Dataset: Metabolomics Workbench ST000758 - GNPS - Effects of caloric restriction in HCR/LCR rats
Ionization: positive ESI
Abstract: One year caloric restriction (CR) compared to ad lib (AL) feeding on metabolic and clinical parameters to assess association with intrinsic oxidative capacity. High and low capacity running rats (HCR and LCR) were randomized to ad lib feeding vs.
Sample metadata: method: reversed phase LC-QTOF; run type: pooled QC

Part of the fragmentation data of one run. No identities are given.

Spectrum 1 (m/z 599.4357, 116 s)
#m/z	Height
599.435	64
337.205	28
319.195	100

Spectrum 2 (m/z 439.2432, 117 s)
#m/z	Height
439.248	13
379.216	19
337.204	22
319.194	100

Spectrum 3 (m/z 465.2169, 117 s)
#m/z	Height
331.146	66
313.135	17
299.119	13
281.107	11
259.013	8
237.163	25
236.160	6
235.149	100
225.067	8
223.147	17
220.124	34
213.050	7
197.070	10
167.060	6
165.042	4
119.085	12

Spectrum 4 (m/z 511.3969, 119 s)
#m/z	Height
509.724	5
493.349	55
328.292	7
185.076	33
184.074	100
125.000	6
105.111	8
104.108	28
86.098	5

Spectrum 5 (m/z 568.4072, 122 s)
#m/z	Height
568.405	11
510.355	100
492.345	6
184.072	10

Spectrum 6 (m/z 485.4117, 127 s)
#m/z	Height
485.413	100
468.383	15
468.144	4
468.128	1
450.371	5
425.319	4
412.053	4
286.183	31
285.178	21
284.179	11
184.070	3
179.113	3
172.975	3
135.086	7
134.088	4
133.082	1

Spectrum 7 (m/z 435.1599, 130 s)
#m/z	Height
435.159	100
379.094	17
378.098	3
341.238	3
337.183	12
335.179	5
324.224	2
323.224	9
323.040	7
322.026	2
281.123	5
279.114	3
273.211	3
271.204	3
246.996	5
245.003	3
242.067	2
240.096	6
225.057	3
224.051	4
223.055	2
216.143	3
215.140	2
194.043	2
184.074	4
181.032	2
148.019	2
147.116	3

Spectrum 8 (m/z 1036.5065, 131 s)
#m/z	Height
1036.513	25
548.301	47
531.274	100
397.200	6
119.084	4

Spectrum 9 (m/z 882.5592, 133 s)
#m/z	Height
882.549	22
822.553	11
394.352	100
377.325	56
195.122	29

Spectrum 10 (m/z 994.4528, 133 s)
#m/z	Height
994.456	54
977.423	20
921.369	14
865.300	23
506.246	34
489.213	100
433.153	63
377.090	19

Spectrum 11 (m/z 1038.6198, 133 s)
#m/z	Height
1038.611	8
550.307	41
549.302	51
548.305	26
533.280	94
532.277	100
531.271	46
530.379	4
525.367	5
524.376	6
508.376	82
412.186	5
398.201	7
397.205	4
307.115	6
263.128	4
119.086	6

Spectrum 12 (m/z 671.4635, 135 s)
#m/z	Height
611.456	34
569.443	12
551.434	100
543.342	65
355.214	12
331.216	4
313.205	26
295.194	58

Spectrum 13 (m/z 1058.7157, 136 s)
#m/z	Height
1058.719	100
1047.730	4
818.556	1
805.032	1
802.581	8
797.544	1
797.039	2
570.233	1
569.221	1
546.355	12
538.374	1
528.369	1
527.376	3
526.378	3
525.370	4
524.368	3
184.072	1
104.108	1

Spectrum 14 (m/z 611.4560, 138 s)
#m/z	Height
569.447	4
551.431	33
524.370	100
506.360	6
313.207	14
295.195	32
184.074	14

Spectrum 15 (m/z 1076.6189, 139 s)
#m/z	Height
1076.621	32
820.561	19
819.564	9
546.351	100
487.275	7

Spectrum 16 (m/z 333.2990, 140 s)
#m/z	Height
333.297	21
325.235	18
323.231	5
316.260	16
282.164	7
185.132	7
184.073	30
151.096	100
150.059	9
149.063	6
133.087	37
89.062	31
86.102	5
71.102	9

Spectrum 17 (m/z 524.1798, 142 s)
#m/z	Height
506.359	100
447.287	9
341.305	22
258.110	11
184.073	71
166.063	6
125.000	12
104.108	24
86.098	7

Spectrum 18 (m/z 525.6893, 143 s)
#m/z	Height
523.693	11
507.363	100
448.289	7
342.308	15
341.304	4
258.110	6
185.076	53
184.073	99
166.062	4
125.000	14
105.111	14
104.108	31
86.098	8

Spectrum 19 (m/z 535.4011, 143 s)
#m/z	Height
526.349	5
524.370	100
508.326	7
506.359	31
490.311	6
487.279	33
341.302	6
184.073	16
104.107	17

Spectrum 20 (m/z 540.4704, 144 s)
#m/z	Height
523.419	17
327.202	100
177.112	12
133.086	24
89.061	12

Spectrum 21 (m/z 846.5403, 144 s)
#m/z	Height
846.545	100
828.537	21
816.521	5
816.021	1
810.529	8
792.518	21
784.534	1
564.341	1
562.321	1
547.359	1
546.353	3
487.281	1
478.336	1
184.072	11
104.107	1

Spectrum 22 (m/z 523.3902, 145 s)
#m/z	Height
506.355	50
506.325	6
505.353	8
463.224	5
403.214	5
341.300	14
258.106	5
185.076	7
184.073	100
104.108	7
86.100	4
59.061	5

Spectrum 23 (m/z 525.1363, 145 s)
#m/z	Height
507.363	77
506.359	9
448.289	5
342.308	12
341.304	5
258.110	5
185.076	42
184.073	100
125.000	11
105.111	10
104.108	30
86.098	7

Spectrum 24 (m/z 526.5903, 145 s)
#m/z	Height
524.690	8
508.366	75
343.311	8
186.078	35
185.076	49
184.073	100
125.000	7
105.111	12
104.108	31
86.098	6

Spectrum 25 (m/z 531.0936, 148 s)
#m/z	Height
472.308	100
471.305	35
428.285	9
411.177	7
397.200	9
342.313	5
307.117	4
235.152	4
161.019	6
133.065	8
119.086	48
104.108	9

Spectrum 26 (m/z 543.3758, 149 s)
#m/z	Height
541.605	7
513.808	39
506.358	100
506.292	19
504.804	6
503.244	10
477.226	10
459.220	21
447.286	5
447.218	9
341.305	22
323.225	6
316.949	5
240.100	9
184.073	7
162.947	8
104.108	59
86.098	5

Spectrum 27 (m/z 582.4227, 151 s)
#m/z	Height
582.423	11
524.371	100
506.360	6
184.073	12

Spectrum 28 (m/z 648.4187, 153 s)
#m/z	Height
648.421	100
646.324	1
588.324	3
532.302	1
184.073	22
104.107	1

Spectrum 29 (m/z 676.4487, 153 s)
#m/z	Height
676.452	100
616.176	94
557.171	5
184.072	20

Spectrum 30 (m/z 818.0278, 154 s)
#m/z	Height
818.036	100
815.403	1
800.601	4
799.582	4
799.559	4
781.553	2
758.442	2
757.494	4
660.291	1
660.267	1
644.299	1
572.365	1
556.354	4
550.388	1
547.360	9
546.351	8
543.346	1
538.374	4
535.353	13
524.374	9
507.360	1
504.801	2
355.062	1
184.075	4
182.186	1
104.111	1
104.105	3

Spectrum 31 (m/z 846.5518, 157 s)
#m/z	Height
846.548	100
828.535	18
810.526	4
792.529	1
784.589	1
784.545	5
728.449	1
660.295	1
659.283	1
654.346	1
637.312	3
478.328	3
184.073	11

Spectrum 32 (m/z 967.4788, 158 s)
#m/z	Height
967.466	89
958.952	9
662.323	10
661.317	11
655.330	16
654.335	8
644.302	4
643.307	21
639.316	4
638.306	68
637.302	100
582.244	11
581.239	21
331.282	4

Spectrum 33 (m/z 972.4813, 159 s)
#m/z	Height
972.477	19
654.329	35
638.309	6
637.302	100
581.241	18

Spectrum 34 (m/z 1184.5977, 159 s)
#m/z	Height
1184.595	39
637.306	5
548.300	12
531.273	100
397.201	5

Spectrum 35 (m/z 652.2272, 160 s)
#m/z	Height
637.300	7
635.289	100
579.219	9
185.080	5
184.075	24

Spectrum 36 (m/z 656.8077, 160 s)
#m/z	Height
640.316	8
639.312	100
637.304	7
583.249	47
582.245	11
527.186	11
526.184	5

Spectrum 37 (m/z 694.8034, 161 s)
#m/z	Height
694.797	69
686.294	50
677.394	5
665.307	5
665.277	9
658.257	4
656.276	18
638.308	6
637.304	100
581.238	40
579.530	27
525.175	6
337.024	5
184.075	4
59.063	7

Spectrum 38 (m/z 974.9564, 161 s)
#m/z	Height
974.960	68
659.286	54
657.339	5
656.336	10
655.334	11
654.332	19
641.314	6
640.311	21
639.310	41
638.307	53
637.305	100
583.248	7
582.243	8
581.242	15

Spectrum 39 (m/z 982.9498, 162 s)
#m/z	Height
982.940	46
676.270	4
675.258	88
659.288	6
654.329	24
638.302	9
637.305	100
581.241	11

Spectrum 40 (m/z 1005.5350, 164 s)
#m/z	Height
1005.536	37
975.433	7
963.511	12
945.498	100
753.283	7
735.270	24
724.408	8
675.260	5
369.296	41

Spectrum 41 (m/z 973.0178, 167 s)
#m/z	Height
655.332	12
654.328	26
638.307	48
637.304	100
582.246	6
581.240	18

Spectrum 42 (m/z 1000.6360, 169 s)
#m/z	Height
1000.641	83
940.419	6
637.304	10
553.260	4
548.284	4
364.341	100
347.317	61
151.097	29

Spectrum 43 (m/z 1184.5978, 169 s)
#m/z	Height
1184.592	63
654.329	12
637.305	33
548.297	5
531.273	100
397.202	5

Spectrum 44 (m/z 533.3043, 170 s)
#m/z	Height
531.649	5
474.314	14
413.185	18
412.185	12
399.207	24
398.201	7
384.338	12
309.123	7
308.126	6
307.111	4
281.129	4
279.118	4
265.132	12
264.133	14
263.127	13
244.100	5
236.149	5
235.148	6
135.074	11
134.066	9
133.064	17
121.092	13
120.089	65
119.086	100

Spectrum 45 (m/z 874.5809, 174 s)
#m/z	Height
874.573	100
856.565	31
838.547	6
820.545	8
812.571	4
531.265	3
184.072	11

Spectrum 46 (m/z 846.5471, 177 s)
#m/z	Height
846.546	100
828.541	10
810.554	1
810.523	1
792.546	1
792.510	1
786.527	1
690.438	2
672.427	1
646.406	6
634.402	3
539.248	1
531.268	1
184.072	13

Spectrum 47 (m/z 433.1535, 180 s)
#m/z	Height
433.156	100
416.215	92
398.315	10
377.089	16
335.182	10
321.028	11
316.275	6
312.303	5
282.143	8
281.141	4
279.117	10
244.999	9
223.047	4
147.118	9
147.075	4
136.084	8
135.079	12
120.088	9
119.086	20

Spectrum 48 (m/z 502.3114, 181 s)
#m/z	Height
502.312	100
485.349	12
485.263	3
466.390	4
415.205	4
370.356	24
351.203	9
323.227	2
201.125	4
171.112	3
153.067	2
119.084	4
88.113	30

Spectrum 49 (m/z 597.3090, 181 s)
#m/z	Height
597.306	100
562.494	3
555.296	5
537.284	37
525.389	2
473.155	2
455.135	16
403.208	14
269.137	5
59.062	9

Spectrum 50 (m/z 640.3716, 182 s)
#m/z	Height
623.381	8
622.426	8
587.438	30
584.251	23
580.286	30
580.200	23
554.240	89
429.089	20
395.200	19
383.332	41
381.177	6
367.353	30
184.073	9
104.105	6
102.128	100
88.113	5
60.086	10

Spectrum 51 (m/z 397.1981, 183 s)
#m/z	Height
397.201	100
380.323	25
380.246	6
380.215	26
379.352	14
379.337	19
274.980	6
263.126	21
256.966	25
250.084	4
199.111	4
151.083	3
150.035	3
150.025	5
149.033	5
149.019	15
142.078	5
135.079	8
121.032	5
119.085	85
111.044	6
93.045	4
91.059	4
